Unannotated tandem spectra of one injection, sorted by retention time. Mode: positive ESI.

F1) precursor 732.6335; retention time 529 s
- Big peaks, >50%: 451.3720, 697.4131, 697.4351, 715.4226
- Mid-size peaks, 10-50%: 184.0229, 209.1232, 265.2491, 282.2736, 282.2865, 304.2658, 339.2037, 340.2182, 341.1889, 384.3129, 401.3579, 450.8798, 451.3013, 451.3283, 451.3510, 451.8750, 461.3424, 552.4633, 592.0051, 592.0540, 619.4736, 679.5672, 697.3788, 714.4905

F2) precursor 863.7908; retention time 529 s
- Big peaks, >50%: 301.2488, 441.8876, 582.5181
- Mid-size peaks, 10-50%: 301.7535, 442.3876, 583.0236
- Small peaks, <10%: 581.3304, 582.3326, 582.5587, 723.1475

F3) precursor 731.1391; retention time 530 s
- Big peaks, >50%: 309.2374, 449.8753, 696.4147
- Mid-size peaks, 10-50%: 93.0703, 309.7415, 336.2086, 450.3837, 590.4946, 591.0112
- Small peaks, <10%: 95.0862, 450.3612

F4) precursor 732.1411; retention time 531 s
- Big peaks, >50%: 450.8764, 697.4280
- Mid-size peaks, 10-50%: 109.1006, 173.1248, 177.1632, 282.2804, 338.2007, 339.2027, 339.2231, 450.3669, 451.3221, 591.5067, 591.9970, 619.4633
- Small peaks, <10%: 81.0704, 83.0510, 83.0883, 170.0121, 282.2709, 340.2111, 552.4548, 697.4898

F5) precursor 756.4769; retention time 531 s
- Big peaks, >50%: 282.2795
- Mid-size peaks, 10-50%: 163.0757, 251.1070, 739.5800, 739.6072, 739.6339, 756.4821
- Small peaks, <10%: 95.0826, 133.0673, 135.1150, 145.0659, 147.0803, 149.1309, 175.1415, 199.1427, 224.1324, 265.2555, 325.1400, 457.1907, 457.2001, 457.3524, 475.2969, 475.3501, 668.4898, 703.4804, 703.5815, 721.5242, 721.5507

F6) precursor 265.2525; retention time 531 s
- Big peaks, >50%: 55.0559, 67.0546, 69.0707, 81.0704, 83.0859, 93.0700, 95.0850, 265.2485
- Mid-size peaks, 10-50%: 41.0425, 71.0495, 77.0398, 79.0554, 83.0491, 91.0557, 97.0640, 97.1009, 99.0819, 107.0841, 109.1012, 111.0786, 121.0997, 123.1140, 125.0968, 135.1111, 135.1181, 149.1312, 247.2376
- Small peaks, <10%: 137.1317

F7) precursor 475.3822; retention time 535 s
- Big peaks, >50%: 195.0443, 457.3416, 457.3771, 475.3806
- Mid-size peaks, 10-50%: 69.0728, 81.0682, 87.0459, 97.0984, 136.9988, 137.0583, 175.1473, 194.1104, 194.1537
- Small peaks, <10%: 69.0394, 161.1330, 177.1259

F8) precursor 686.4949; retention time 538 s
- Big peaks, >50%: 668.6078
- Mid-size peaks, 10-50%: 282.2689, 330.2871, 386.3391, 386.3583, 387.3464, 401.3531, 403.3640, 405.2214, 405.3223, 589.4211, 633.4200, 633.4954, 633.5338, 668.6307, 669.5217
- Small peaks, <10%: 95.0863, 135.1155, 282.2975, 379.2709, 379.2929, 384.3200, 385.3252, 404.3753, 405.2598, 615.4801, 651.3997, 667.6043

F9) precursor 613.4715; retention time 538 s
- Big peaks, >50%: 282.2768, 283.2825
- Mid-size peaks, 10-50%: 247.2392, 248.2445, 266.2532, 279.2366
- Small peaks, <10%: 81.0724, 83.0827, 97.0691, 97.1067, 99.0756, 133.0637, 134.0709, 139.1121, 145.1000, 147.0821, 149.1371, 150.1389, 151.1507, 163.0727, 163.1476, 256.2647, 265.2513, 283.2580, 314.2897, 331.2583, 331.2956, 332.2964

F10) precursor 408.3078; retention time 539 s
- Big peaks, >50%: 91.0556, 250.1786, 355.3009
- Mid-size peaks, 10-50%: 81.0196, 94.0287, 105.0726, 107.0528, 117.0715, 121.0659, 133.0649, 136.0755, 147.0803, 164.1063, 178.1184, 181.0874, 206.1528, 221.1773, 266.1722, 349.1535, 391.3438
- Small peaks, <10%: 108.0427, 121.1014, 131.0874, 145.1063, 149.0192, 183.1193, 192.1350, 201.1594

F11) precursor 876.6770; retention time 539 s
- Big peaks, >50%: 251.2021, 269.2104, 859.6469
- Mid-size peaks, 10-50%: 181.1604, 287.2267, 537.4144, 555.4271, 823.6344, 841.6292, 841.6869
- Small peaks, <10%: 163.1501, 183.1393, 185.1160, 205.1980, 223.2103, 233.1897, 282.2820, 283.2853, 519.4088, 555.4064, 556.4248, 805.5727, 805.6241, 805.6493, 823.6760, 841.6555

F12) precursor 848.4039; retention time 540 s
- Big peaks, >50%: 557.2017, 799.3454, 848.3965
- Mid-size peaks, 10-50%: 199.1311, 287.1980, 349.2241, 781.3563, 799.3771, 799.4086, 813.5175
- Small peaks, <10%: 153.0925, 181.1205, 291.0141, 349.2466, 445.1148, 557.2358, 561.3893

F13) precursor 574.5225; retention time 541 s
- Big peaks, >50%: 282.2806
- Mid-size peaks, 10-50%: 304.2648, 521.4473, 539.3925
- Small peaks, <10%: 71.0906, 80.0506, 83.0897, 97.1067, 135.1188, 161.1310, 247.2395, 265.2522, 305.2667, 539.4729

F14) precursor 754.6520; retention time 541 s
- Big peaks, >50%: 437.3596, 455.3716
- Mid-size peaks, 10-50%: 282.2800, 345.3193
- Small peaks, <10%: 83.0871, 109.0964, 135.1165, 282.2597, 381.3211, 381.3411, 455.4067, 473.3555, 701.5704, 719.4269, 736.5626, 737.5117

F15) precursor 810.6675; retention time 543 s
- Big peaks, >50%: 721.5848, 721.6087
- Mid-size peaks, 10-50%: 181.1249, 199.1346, 201.1628, 245.1852, 397.2502, 502.4538, 507.3636, 530.4638, 548.4623, 566.4934, 739.6031, 757.5114, 757.5404, 775.5330, 775.5676, 792.5058, 810.6758
- Small peaks, <10%: 86.0983, 107.0844, 149.1311, 167.1094, 227.1486, 293.2777, 495.3312, 497.4024, 529.3177

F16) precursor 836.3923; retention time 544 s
- Big peaks, >50%: 787.3423, 836.3903
- Mid-size peaks, 10-50%: 559.2039, 769.3207
- Small peaks, <10%: 153.0903, 167.1062, 181.1238, 185.1163, 193.1233, 204.9632, 287.1998, 293.0162, 305.2114, 317.2118, 319.2301, 335.2188, 447.1122, 497.3170, 515.3358, 529.3646, 547.3672, 557.2075, 558.2076, 565.3525, 565.3712, 585.2216, 767.3262, 801.5887

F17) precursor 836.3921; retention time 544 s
- Big peaks, >50%: 559.2026, 787.3403, 836.3876
- Mid-size peaks, 10-50%: 769.3283
- Small peaks, <10%: 153.0916, 181.1235, 185.1167, 193.1229, 204.9627, 211.1334, 247.1657, 265.1812, 287.2026, 293.0166, 305.2119, 319.2325, 335.2212, 447.1133, 497.3262, 515.3337, 541.1812, 547.3643, 557.2047, 558.2049, 565.3787, 725.3275, 751.3100, 834.4080

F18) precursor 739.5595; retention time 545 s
- Big peaks, >50%: 721.5709
- Mid-size peaks, 10-50%: 402.2287, 432.3550, 686.4296, 686.4796, 704.5555
- Small peaks, <10%: 705.5448

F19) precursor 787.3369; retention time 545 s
- Big peaks, >50%: 559.2016, 787.3463
- Mid-size peaks, 10-50%: 153.0916, 259.1846, 293.0161, 447.1128, 497.3268, 559.2267, 739.5898, 739.6178, 752.5655, 769.3090, 769.3436, 769.3642, 770.5835
- Small peaks, <10%: 157.1037, 175.1140, 175.1478, 193.1257, 204.9684, 219.1783, 291.0143, 335.2187, 413.3114, 515.3420, 547.3644, 558.1985, 560.2109

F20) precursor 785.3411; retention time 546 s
- Big peaks, >50%: 557.2025, 767.3240, 785.3366
- Mid-size peaks, 10-50%: 167.1060, 171.1102, 181.1265, 193.1257, 201.1695, 202.9661, 211.1318, 247.1679, 291.0158, 382.3160, 384.3162, 445.1121, 663.5814
- Small peaks, <10%: 81.0717, 111.0825, 141.0932, 153.0953, 195.1349, 319.2268, 367.3063, 382.2903, 395.1949, 399.3275, 399.3515, 767.3671

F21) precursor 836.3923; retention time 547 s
- Big peaks, >50%: 787.3436, 836.3911
- Mid-size peaks, 10-50%: 559.2010, 769.3347
- Small peaks, <10%: 153.0911, 167.1077, 181.1218, 247.1740, 265.1778, 287.2021, 293.0148, 305.2245, 319.2243, 335.2146, 337.2403, 447.1155, 457.2921, 505.1481, 515.3472, 529.3351, 547.3637, 557.2030, 558.2191, 725.2961, 725.3422, 751.3198, 801.5742, 834.4138

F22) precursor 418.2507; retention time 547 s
- Big peaks, >50%: 274.2268
- Mid-size peaks, 10-50%: 105.0686, 160.1231, 201.1101, 255.2131, 256.2150, 273.2207, 401.2188
- Small peaks, <10%: 46.0693, 69.0723, 79.0541, 83.0500, 91.0521, 93.0723, 95.0859, 119.0852, 129.0542, 132.0920, 133.1026, 145.1034, 147.1155, 159.1184, 161.1335, 183.1000, 201.1610, 256.2335, 286.2548, 401.1997

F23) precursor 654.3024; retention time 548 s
- Big peaks, >50%: 654.3118
- Mid-size peaks, 10-50%: 163.0788, 217.1619, 282.2765, 601.4391, 619.4556, 619.5211, 636.5055
- Small peaks, <10%: 105.0667, 107.0482, 107.0528, 107.0882, 121.0616, 133.0672, 133.1025, 171.0839, 173.1304, 177.0859, 189.0936, 200.1686, 201.0969, 201.1626, 269.1183, 313.2750, 425.3218, 439.3463, 457.3541, 618.5002

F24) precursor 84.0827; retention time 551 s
- Big peaks, >50%: 42.0373
- Mid-size peaks, 10-50%: 41.0432, 43.0571
- Small peaks, <10%: 68.0487

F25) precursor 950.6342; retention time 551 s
- Big peaks, >50%: 259.1676
- Mid-size peaks, 10-50%: 709.3541, 785.4588, 821.4530, 859.5120, 897.5999, 915.6223
- Small peaks, <10%: 135.1144, 203.1015, 283.1465, 415.1858, 525.2692, 785.4905, 803.4111, 803.4512, 803.4692, 841.5339, 859.5513, 877.6047, 897.5438, 915.5432, 915.5833, 915.7462

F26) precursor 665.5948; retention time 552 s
- Big peaks, >50%: 384.3243, 401.3490, 665.5905
- Mid-size peaks, 10-50%: 355.2936, 647.6422
- Small peaks, <10%: 105.0694, 117.0699, 131.0840, 145.1014, 157.0996, 159.1168, 187.1472, 201.1634, 271.2003, 339.2944, 353.2855, 367.2929, 381.3797, 383.4077, 385.3099, 647.6217

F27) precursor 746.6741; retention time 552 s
- Big peaks, >50%: 665.5955
- Mid-size peaks, 10-50%: 384.3253, 401.3509, 683.6041, 701.6153
- Small peaks, <10%: 355.3011, 666.5963, 739.5545, 739.5812, 746.6768

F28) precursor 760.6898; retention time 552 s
- Big peaks, >50%: 665.5921, 701.6156
- Mid-size peaks, 10-50%: 384.3257, 401.3512, 683.6061, 760.6799
- Small peaks, <10%: 355.2962, 665.6581

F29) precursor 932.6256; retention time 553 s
- Big peaks, >50%: 932.6285
- Mid-size peaks, 10-50%: 129.0910, 257.1746, 385.2596
- Small peaks, <10%: 83.0882, 111.0804, 232.1615, 239.1660, 275.1887, 367.2496, 403.2741, 513.3430, 531.3577, 641.4227, 641.4575, 659.4432, 769.4666, 769.5052, 787.5078, 787.5474, 896.6481, 897.5407, 897.6325, 914.6855, 915.5480, 915.5793, 915.6003, 915.6395

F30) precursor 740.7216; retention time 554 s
- Big peaks, >50%: 645.6289, 681.6451
- Mid-size peaks, 10-50%: 364.3567, 381.3828, 663.6393
- Small peaks, <10%: 100.1128, 646.6340

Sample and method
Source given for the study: unidentified soil organisms
Acquired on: TripleTOF 5600
Material: soil
Method: positive mode, TripleTOF 5600
Title: Nitrogen deposition soil samples
Keywords: untargeted soil metabolomics
Repository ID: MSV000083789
